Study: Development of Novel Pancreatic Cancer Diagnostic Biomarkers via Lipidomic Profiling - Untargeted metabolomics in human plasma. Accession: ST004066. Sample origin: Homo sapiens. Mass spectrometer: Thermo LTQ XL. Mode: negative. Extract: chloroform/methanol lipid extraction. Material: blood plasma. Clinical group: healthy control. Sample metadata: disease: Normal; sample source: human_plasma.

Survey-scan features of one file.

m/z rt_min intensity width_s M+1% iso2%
91.0 11.04 3.1e4 7 - -
105.0 11.05 2.8e4 19 - -
139.0 11.06 2.4e4 19 - -
187.1 11.08 4.6e4 109 - -
316.9 11.08 4.6e4 24 - -
215.2 11.08 2.7e4 74 - -
157.0 11.08 2.5e4 43 - -
170.9 11.08 2.3e4 6 - -
238.9 11.12 3.5e4 21 - -
227.0 11.16 2.5e4 13 - -
229.2 11.20 3.7e4 141 - -
91.0 11.20 3.5e4 4 - -
243.2 11.20 2.8e4 14 - -
692.6 11.23 4.3e4 11 - -
243.2 11.30 2.3e4 17 - -
91.0 11.34 2.9e4 15 - -
845.7 11.36 6.0e4 16 52 -
243.2 11.72 2.8e4 11 - -
316.9 11.85 7.0e4 45 - -
249.0 11.90 1.6e5 50 - -
238.9 11.90 5.2e4 45 - -
680.6 11.90 4.8e4 12 - -
670.6 11.90 4.4e4 12 - -
103.0 12.01 1.1e5 42 - -
105.0 12.01 3.8e4 43 - -
139.0 12.01 3.1e4 50 - -
181.0 12.02 1.6e5 56 - -
130.0 12.02 9.2e4 43 - -
306.9 12.02 3.1e4 26 - -
170.9 12.02 3.1e4 42 - -
243.0 12.08 3.8e4 48 - -
227.0 12.08 3.7e4 51 - -
215.2 12.08 2.9e4 47 - -
157.0 12.12 2.6e4 9 - -
157.0 12.25 2.6e4 10 - -
257.2 12.26 2.5e4 13 - -
271.2 12.30 2.1e4 5 - -
159.1 12.32 3.1e4 27 - -
239.1 12.42 1.8e4 7 - -
859.7 12.46 9.0e4 18 - -
860.7 12.50 4.6e4 18 - -
91.0 12.56 3.8e4 17 - -
138.0 12.56 2.8e4 22 - -
131.1 12.56 2.4e4 12 - -
139.0 12.56 2.2e4 6 - -
293.2 12.68 2.1e4 10 - -
243.2 12.76 2.5e4 12 - -
257.2 12.76 2.4e4 18 - -
694.6 12.98 1.1e5 18 43 -
684.6 12.98 1.1e5 18 44 -
711.6 12.98 3.8e4 13 - -
157.0 13.26 2.4e4 5 - -
229.2 13.31 2.9e4 84 - -
145.1 13.32 3.2e4 96 - -
139.0 13.46 2.9e4 69 - -
201.1 13.49 3.2e4 223 - -
157.0 13.77 2.4e4 12 - -
139.0 14.37 2.5e4 11 - -
384.9 14.37 2.4e4 5 - -
130.9 14.52 2.5e4 5 - -
139.0 14.80 2.7e4 39 - -
229.2 15.05 2.7e4 14 - -
384.9 15.20 2.1e4 4 - -
145.1 15.23 2.7e4 16 - -
119.9 15.25 3.4e4 94 - -
229.2 15.71 2.6e4 25 - -
384.9 16.29 2.7e4 8 - -
62.0 17.04 4.8e4 12 - -
139.0 17.04 4.3e4 38 - -
147.0 17.06 1.6e5 25 - -
119.9 17.06 9.2e4 26 - -
228.9 17.06 3.0e4 13 - -
130.9 17.18 3.2e4 10 - -
238.9 17.33 1.4e5 26 - -
306.9 17.35 8.4e4 20 - -
384.9 17.35 7.4e4 10 - -
170.9 17.35 7.0e4 47 - -
249.0 17.38 3.8e5 13 - -
316.9 17.38 2.0e5 12 - -
105.0 17.38 7.9e4 45 - -
362.9 17.41 1.0e5 9 - -
378.9 17.41 7.5e4 6 - -
295.0 17.46 1.5e5 13 - -
227.0 17.46 3.2e5 12 - -
159.0 17.50 5.7e5 10 15 16
288.9 17.50 2.3e5 5 - -
273.0 17.50 1.3e5 4 - -
216.9 17.50 9.2e4 12 - -
148.9 17.51 1.3e5 9 - -
304.9 17.51 1.2e5 6 - -
191.9 17.57 7.6e4 29 - -
91.0 17.63 5.3e5 2 - -
232.9 17.63 1.1e5 79 - -
147.0 17.80 2.3e5 51 - -
119.9 17.80 1.5e5 54 - -
344.0 17.80 8.9e4 28 - -
205.0 17.80 8.3e4 19 - -
97.0 17.89 9.0e4 18 - -
91.0 18.02 1.1e6 3 - -
91.0 18.12 7.4e5 2 - -
91.0 18.18 1.7e6 3 - -
62.0 18.35 8.4e4 5 - -
205.0 18.46 6.1e4 6 - -
205.0 18.70 5.8e4 8 - -
173.1 18.75 6.7e4 4 - -
91.0 18.91 1.1e6 5 - -
91.0 19.06 1.2e6 3 - -
205.0 19.06 6.5e4 12 - -
91.0 19.21 6.7e5 5 - -
157.0 19.34 5.3e4 9 - -
91.0 19.41 1.5e6 3 - -
205.0 19.41 7.6e4 13 - -
205.0 19.69 5.3e4 9 - -
157.0 19.70 5.8e4 8 - -
91.0 19.71 5.4e5 4 - -
91.0 19.82 1.2e6 2 - -
91.0 19.95 1.1e6 2 - -
